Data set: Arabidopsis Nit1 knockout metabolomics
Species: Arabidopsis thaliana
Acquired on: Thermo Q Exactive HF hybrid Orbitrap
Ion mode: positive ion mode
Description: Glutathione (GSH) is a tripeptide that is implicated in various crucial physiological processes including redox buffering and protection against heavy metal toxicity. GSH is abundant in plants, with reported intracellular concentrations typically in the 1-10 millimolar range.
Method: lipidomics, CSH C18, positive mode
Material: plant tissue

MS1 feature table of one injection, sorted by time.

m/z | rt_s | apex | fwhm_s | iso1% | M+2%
895.562 | 434 | 2.7e6 | 8 | - | -
784.548 | 434 | 1.2e6 | 4 | - | -
708.651 | 434 | 1.2e6 | 4 | - | -
593.276 | 434 | 9.1e5 | 3 | - | -
841.934 | 434 | 7.4e5 | 4 | - | -
873.047 | 434 | 6.5e5 | 6 | - | -
218.642 | 434 | 5.5e5 | 3 | - | -
218.147 | 435 | 4.3e6 | 6 | - | -
856.550 | 435 | 1.4e6 | 5 | 75 | -
304.211 | 435 | 9.1e5 | 2 | - | -
841.917 | 435 | 8.7e5 | 3 | - | -
872.734 | 435 | 1.1e6 | 4 | - | -
812.560 | 435 | 8.7e5 | 4 | 32 | -
904.941 | 435 | 8.0e5 | 4 | - | -
870.565 | 436 | 1.3e6 | 6 | - | -
840.987 | 436 | 1.2e6 | 4 | - | -
904.921 | 436 | 7.6e5 | 5 | - | -
864.542 | 436 | 1.2e6 | 5 | - | -
214.100 | 437 | 1.2e6 | 8 | - | -
425.802 | 438 | 1.3e6 | 6 | 57 | -
828.692 | 438 | 1.4e6 | 5 | 49 | -
896.563 | 438 | 6.3e5 | 7 | - | -
141.001 | 438 | 4.1e6 | 13 | - | -
704.617 | 438 | 1.3e6 | 4 | 43 | -
850.598 | 438 | 1.2e6 | 7 | 58 | -
978.752 | 438 | 8.4e5 | 4 | - | -
747.681 | 439 | 2.4e6 | 5 | 66 | 18
620.577 | 439 | 1.7e6 | 3 | 34 | -
868.646 | 439 | 1.4e6 | 2 | 46 | -
909.528 | 439 | 8.5e5 | 4 | 77 | -
714.506 | 439 | 6.6e5 | 3 | - | -
882.644 | 439 | 2.6e6 | 2 | 55 | 13
816.723 | 439 | 6.6e5 | 3 | - | -
720.630 | 439 | 6.5e5 | 3 | 47 | -
540.482 | 439 | 5.1e5 | 3 | - | -
805.684 | 440 | 1.1e6 | 3 | 61 | -
798.641 | 440 | 8.4e5 | 8 | 57 | -
840.647 | 440 | 6.3e5 | 2 | 58 | -
163.133 | 440 | 1.7e6 | 23 | - | -
898.735 | 440 | 1.2e6 | 7 | 51 | -
214.080 | 441 | 1.8e6 | 6 | - | -
302.145 | 441 | 8.2e5 | 8 | - | -
214.074 | 442 | 5.1e5 | 5 | - | -
229.122 | 442 | 5.1e5 | 5 | - | -
920.716 | 442 | 4.9e5 | 4 | - | -
216.095 | 442 | 9.0e5 | 10 | - | -
721.597 | 442 | 7.6e5 | 4 | 47 | -
787.601 | 443 | 3.9e6 | 6 | 58 | 18
814.633 | 443 | 2.1e6 | 4 | 62 | 16
901.548 | 443 | 1.1e6 | 3 | 62 | 26
595.651 | 443 | 6.3e5 | 3 | - | -
188.055 | 443 | 6.1e5 | 7 | - | -
608.542 | 443 | 5.2e5 | 5 | 49 | -
810.678 | 443 | 5.1e5 | 3 | 64 | -
859.644 | 444 | 2.4e6 | 3 | 61 | 20
765.617 | 444 | 1.3e6 | 3 | 53 | 18
395.368 | 444 | 5.5e5 | 7 | - | -
710.667 | 445 | 3.6e6 | 5 | 55 | 14
214.102 | 445 | 1.2e6 | 9 | - | -
217.089 | 445 | 1.1e6 | 119 | - | -
819.626 | 445 | 7.2e5 | 4 | - | -
247.167 | 445 | 6.8e5 | 8 | - | -
797.644 | 445 | 5.1e5 | 2 | - | -
817.218 | 445 | 6.4e5 | 2 | 79 | 36
820.631 | 445 | 6.2e5 | 3 | - | -
397.383 | 445 | 2.8e6 | 4 | 35 | -
208.057 | 445 | 1.4e6 | 3 | - | -
859.252 | 445 | 1.3e6 | 3 | - | -
860.254 | 445 | 1.1e6 | 3 | 75 | 38
208.307 | 445 | 1.1e6 | 3 | 45 | -
875.728 | 445 | 9.7e5 | 4 | - | -
208.556 | 445 | 9.7e5 | 3 | - | -
884.254 | 445 | 9.1e5 | 3 | 80 | 52
883.252 | 445 | 9.1e5 | 3 | - | -
208.063 | 445 | 8.6e5 | 3 | - | -
208.313 | 445 | 7.6e5 | 3 | 27 | -
894.028 | 445 | 5.8e5 | 2 | 86 | -
208.562 | 445 | 5.0e5 | 4 | - | -
304.214 | 446 | 7.2e5 | 4 | - | -
856.551 | 446 | 5.3e5 | 4 | 39 | -
808.549 | 446 | 3.7e6 | 4 | - | -
218.140 | 446 | 3.0e6 | 4 | - | -
217.896 | 446 | 2.8e6 | 4 | 19 | -
218.147 | 446 | 1.9e6 | 4 | - | -
597.546 | 446 | 1.3e6 | 4 | - | -
909.529 | 446 | 7.6e5 | 6 | - | -
214.106 | 446 | 5.5e5 | 11 | - | -
870.569 | 446 | 5.2e5 | 2 | - | -
642.604 | 446 | 5.1e5 | 4 | - | -
217.890 | 446 | 4.7e6 | 4 | 19 | -
630.598 | 446 | 4.0e6 | 4 | 46 | 15
341.306 | 446 | 1.3e6 | 4 | 28 | -
313.274 | 446 | 1.2e6 | 4 | - | -
162.149 | 446 | 8.4e5 | 4 | - | -
674.609 | 446 | 6.8e5 | 3 | - | -
279.153 | 446 | 6.2e5 | 6 | - | -
149.133 | 446 | 5.9e5 | 3 | - | -
191.180 | 446 | 5.8e5 | 4 | - | -
754.651 | 446 | 5.5e5 | 3 | - | -
259.242 | 446 | 5.5e5 | 2 | - | -
